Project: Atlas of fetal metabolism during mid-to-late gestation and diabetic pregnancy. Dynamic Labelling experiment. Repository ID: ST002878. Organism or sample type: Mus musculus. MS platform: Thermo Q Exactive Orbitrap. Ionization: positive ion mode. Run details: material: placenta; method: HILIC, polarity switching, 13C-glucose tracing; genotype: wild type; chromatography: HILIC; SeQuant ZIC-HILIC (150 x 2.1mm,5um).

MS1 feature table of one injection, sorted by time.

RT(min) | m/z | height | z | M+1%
9.30 | 81.0702 | 4.7e3 | - | -
9.36 | 148.0600 | 6.0e4 | - | -
9.36 | 551.9645 | 5.6e4 | 1 | 12
9.36 | 426.9894 | 4.4e4 | - | -
9.36 | 337.1702 | 4.1e4 | - | -
9.36 | 262.1384 | 3.4e4 | - | -
9.36 | 573.9465 | 2.3e4 | - | -
9.36 | 448.9711 | 2.2e4 | - | -
9.36 | 299.0838 | 2.1e4 | - | -
9.36 | 97.0287 | 2.0e4 | - | -
9.36 | 126.0911 | 2.0e4 | - | -
9.36 | 545.9567 | 1.2e4 | - | -
9.36 | 595.9295 | 1.1e4 | - | -
9.36 | 343.1904 | 9.7e3 | - | -
9.36 | 202.8851 | 9.4e3 | - | -
9.36 | 160.9665 | 8.5e3 | - | -
9.36 | 112.0756 | 7.6e3 | - | -
9.36 | 212.1270 | 7.6e3 | - | -
9.36 | 175.1184 | 6.8e3 | - | -
9.36 | 175.1072 | 6.6e3 | - | -
9.36 | 295.1489 | 6.5e3 | - | -
9.36 | 250.8908 | 6.4e3 | - | -
9.36 | 176.0370 | 6.0e3 | - | -
9.36 | 166.0858 | 5.9e3 | - | -
9.36 | 242.8776 | 5.9e3 | - | -
9.36 | 127.1115 | 5.5e3 | - | -
9.36 | 234.1328 | 4.7e3 | - | -
9.36 | 536.1629 | 4.7e3 | - | -
9.36 | 232.0397 | 4.3e3 | - | -
9.36 | 283.1740 | 4.1e3 | - | -
9.41 | 192.0495 | 6.0e4 | - | -
9.41 | 290.1446 | 5.8e4 | - | -
9.41 | 263.0862 | 2.1e4 | - | -
9.41 | 317.2171 | 9.0e3 | - | -
9.41 | 109.0760 | 7.1e3 | - | -
9.41 | 470.9533 | 6.5e3 | - | -
9.41 | 163.0595 | 5.9e3 | - | -
9.41 | 80.0498 | 4.6e3 | - | -
9.41 | 314.1783 | 4.1e3 | - | -
9.47 | 993.3024 | 7.7e4 | 1 | 35
9.47 | 709.6451 | 7.3e4 | 1 | 45
9.47 | 994.1043 | 4.9e4 | - | -
9.47 | 667.2258 | 4.5e4 | 1 | 30
9.47 | 325.1115 | 4.0e4 | 1 | 14
9.47 | 186.9114 | 3.3e4 | - | -
9.47 | 993.1020 | 3.0e4 | - | -
9.47 | 649.2159 | 1.9e4 | 1 | 31
9.47 | 997.9001 | 1.4e4 | - | -
9.47 | 705.1815 | 1.3e4 | - | -
9.47 | 85.0287 | 1.2e4 | - | -
9.47 | 711.1886 | 1.1e4 | - | -
9.47 | 242.9064 | 8.8e3 | - | -
9.47 | 78.8965 | 8.8e3 | - | -
9.47 | 234.0641 | 8.7e3 | - | -
9.47 | 174.0392 | 8.6e3 | - | -
9.47 | 342.1378 | 8.4e3 | - | -
9.47 | 78.9124 | 6.5e3 | - | -
9.47 | 266.8958 | 6.2e3 | - | -
9.53 | 304.1601 | 8.5e4 | - | -
9.53 | 164.9295 | 8.3e4 | - | -
9.53 | 993.9037 | 7.7e4 | - | -
9.53 | 193.0941 | 7.4e4 | - | -
9.53 | 710.5042 | 5.7e4 | - | -
9.53 | 744.0792 | 5.3e4 | 1 | 27
9.53 | 144.9270 | 5.2e4 | - | -
9.53 | 621.0655 | 4.8e4 | - | -
9.53 | 827.7515 | 4.6e4 | 1 | 77
9.53 | 621.8176 | 3.8e4 | - | -
9.53 | 209.0681 | 3.5e4 | - | -
9.53 | 445.1628 | 2.8e4 | - | -
9.53 | 621.9419 | 2.3e4 | - | -
9.53 | 831.7487 | 2.3e4 | 3 | 85
9.53 | 487.1634 | 2.2e4 | - | -
9.53 | 831.5816 | 1.8e4 | 3 | 117
9.53 | 226.9035 | 1.6e4 | - | -
9.53 | 998.0981 | 1.4e4 | - | -
9.53 | 168.9455 | 1.4e4 | - | -
9.53 | 809.1654 | 1.3e4 | - | -
9.53 | 372.5433 | 1.3e4 | - | -
9.53 | 713.0724 | 1.1e4 | - | -
9.53 | 997.6978 | 1.1e4 | - | -
9.53 | 900.2946 | 1.1e4 | - | -
9.53 | 998.2986 | 9.2e3 | - | -
9.53 | 78.8806 | 9.1e3 | - | -
9.53 | 274.9092 | 9.0e3 | - | -
9.53 | 78.8646 | 6.2e3 | - | -
9.53 | 998.4983 | 5.3e3 | - | -
9.58 | 234.9168 | 1.8e4 | - | -
9.58 | 212.0328 | 9.4e3 | - | -
9.58 | 234.0666 | 8.1e3 | - | -
9.58 | 166.9744 | 6.2e3 | - | -
9.64 | 221.1487 | 5.9e4 | - | -
9.64 | 230.9634 | 3.0e4 | - | -
9.64 | 426.0056 | 1.9e4 | - | -
9.64 | 870.3035 | 9.2e3 | - | -
9.64 | 158.1647 | 5.5e3 | - | -
9.69 | 404.0238 | 8.1e4 | 1 | 10
9.69 | 260.1959 | 6.6e4 | - | -
9.69 | 140.9943 | 5.2e4 | - | -
9.69 | 208.9817 | 4.3e4 | - | -
